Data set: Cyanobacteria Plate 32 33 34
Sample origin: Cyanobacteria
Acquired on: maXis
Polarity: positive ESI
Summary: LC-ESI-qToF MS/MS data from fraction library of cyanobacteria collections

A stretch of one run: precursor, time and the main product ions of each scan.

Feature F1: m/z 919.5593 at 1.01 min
[477.2634]=9.7, [506.2681]=9.7, [518.2323]=23.9, [535.2363]=16.4, [536.2422]=19.0, [563.2655]=18.7, [578.2883]=17.3, [622.2795]=17.2, [651.2813]=9.3, [919.5622]=100.0

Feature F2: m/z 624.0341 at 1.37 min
[287.9466]=7.9, [291.9378]=6.2, [309.9590]=5.9, [351.9628]=5.6, [353.9448]=6.4, [395.9615]=5.7, [455.9807]=7.6, [477.9955]=8.2, [540.0056]=15.2, [622.0284]=100.0

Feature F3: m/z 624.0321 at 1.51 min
[269.9353]=4.4, [331.9636]=5.4, [394.9694]=5.4, [413.9780]=5.1, [540.0021]=15.8, [540.9981]=4.0, [558.0139]=6.0, [622.0286]=100.0

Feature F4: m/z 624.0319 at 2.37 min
[331.9468]=5.1, [352.9457]=6.9, [393.9703]=7.1, [413.9751]=9.2, [415.9713]=7.1, [455.9813]=6.0, [477.9906]=9.7, [540.0109]=11.5, [622.0297]=100.0, [622.1467]=8.4

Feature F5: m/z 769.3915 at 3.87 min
[355.1877]=17.8, [356.1900]=5.1, [437.1948]=100.0, [438.1963]=27.5, [439.2001]=4.1

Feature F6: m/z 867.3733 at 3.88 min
[437.1879]=5.4, [438.1934]=10.5, [453.1666]=100.0, [454.1737]=20.3, [455.1664]=6.2

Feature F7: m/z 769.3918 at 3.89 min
[355.1887]=19.5, [437.1937]=100.0, [438.1964]=31.4, [439.2006]=4.6

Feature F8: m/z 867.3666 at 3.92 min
[437.1916]=17.3, [438.1978]=5.0, [453.1672]=100.0, [453.2267]=9.1, [454.1719]=18.4, [455.1696]=9.3

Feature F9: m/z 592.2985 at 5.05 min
[206.1154]=9.0, [241.0911]=5.3, [261.1115]=5.6, [325.1515]=7.3, [343.1719]=5.5, [369.1775]=9.4, [387.1853]=7.5, [435.1875]=24.2, [436.1955]=11.3, [592.2980]=100.0

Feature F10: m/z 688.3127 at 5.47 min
[425.1909]=5.3, [560.2381]=5.1, [561.2188]=4.2, [688.3118]=100.0

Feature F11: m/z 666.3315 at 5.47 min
[134.0959]=13.3, [152.0704]=5.1, [162.1265]=19.6, [167.0941]=9.9, [206.1171]=100.0, [207.1204]=21.3, [209.0751]=5.1, [226.1060]=7.5, [244.1336]=11.8, [666.3265]=10.5

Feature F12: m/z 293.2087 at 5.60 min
[291.1925]=4.4, [293.2095]=100.0

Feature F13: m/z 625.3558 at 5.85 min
[129.0915]=3.5, [380.2209]=1.8, [383.2082]=3.2, [493.2734]=2.5, [540.0077]=2.3, [622.0261]=12.6, [623.0283]=3.3, [625.3557]=100.0

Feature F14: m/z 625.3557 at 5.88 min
[210.1418]=5.4, [240.0825]=4.9, [379.2083]=3.9, [393.9763]=4.3, [493.2757]=3.6, [541.0206]=2.8, [622.0287]=22.5, [623.0330]=5.0, [625.3542]=100.0

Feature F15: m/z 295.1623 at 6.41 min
[141.1272]=5.7, [169.1578]=15.3, [183.1382]=100.0, [251.2358]=44.0, [252.2397]=9.1, [279.2311]=8.6

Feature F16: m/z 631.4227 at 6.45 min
[207.0983]=12.9, [319.2241]=100.0, [320.2258]=27.0, [335.1955]=17.4, [337.1035]=63.6, [337.2377]=12.4, [338.1056]=8.3, [353.2021]=10.6, [371.2124]=10.6, [631.4257]=19.2

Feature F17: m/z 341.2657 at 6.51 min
[163.0733]=6.7, [341.2655]=100.0

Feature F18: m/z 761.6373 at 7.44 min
[221.1741]=5.7, [262.1780]=32.2, [263.1811]=4.5, [374.3020]=6.3, [390.2945]=5.3, [392.3142]=100.0, [393.3176]=17.6, [394.3164]=4.2

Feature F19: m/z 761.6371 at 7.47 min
[262.1785]=82.4, [263.1833]=11.5, [374.3026]=5.3, [392.3142]=100.0, [393.3176]=20.6, [394.3189]=5.3

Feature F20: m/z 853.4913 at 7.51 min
[129.0901]=3.1, [853.4918]=100.0

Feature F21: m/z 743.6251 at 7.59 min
[374.2440]=5.4, [374.3028]=100.0, [375.3068]=20.1, [376.3119]=11.0, [392.3161]=8.2, [547.3276]=6.2

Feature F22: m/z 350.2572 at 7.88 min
[151.0986]=23.1, [239.2329]=39.4, [305.2439]=12.0, [313.2714]=100.0, [314.2786]=13.5, [327.1598]=15.6, [331.2794]=36.8, [333.2802]=17.2, [335.2950]=31.6, [336.2967]=11.1

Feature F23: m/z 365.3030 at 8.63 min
[157.1015]=11.4, [159.1155]=9.3, [363.3006]=11.9, [365.3033]=100.0

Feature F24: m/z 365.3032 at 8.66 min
[159.1167]=3.1, [363.3005]=8.7, [365.3027]=100.0

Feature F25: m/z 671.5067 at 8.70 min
[339.2869]=9.3, [353.3003]=3.9, [620.8660]=3.7, [671.5085]=100.0

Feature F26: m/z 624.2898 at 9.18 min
[393.9745]=17.4, [545.2587]=18.2, [546.2626]=17.2, [563.2628]=13.4, [573.2487]=28.7, [591.2549]=13.3, [606.2756]=13.7, [621.4329]=12.9, [622.0306]=100.0, [624.2927]=48.9

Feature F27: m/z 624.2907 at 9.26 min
[459.2185]=13.4, [478.2402]=11.5, [500.2209]=11.4, [545.2549]=100.0, [546.2571]=30.0, [573.2502]=40.2, [574.2521]=18.6, [605.2788]=24.6, [622.0284]=51.4, [624.2869]=77.3

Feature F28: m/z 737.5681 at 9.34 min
[379.3194]=6.8, [735.4966]=8.8, [737.5682]=100.0

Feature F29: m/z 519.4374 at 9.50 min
[270.3112]=36.0, [517.3475]=35.2, [519.4321]=100.0

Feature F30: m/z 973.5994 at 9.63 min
[629.2713]=100.0, [630.2761]=39.9, [631.2823]=14.5, [632.2949]=5.0
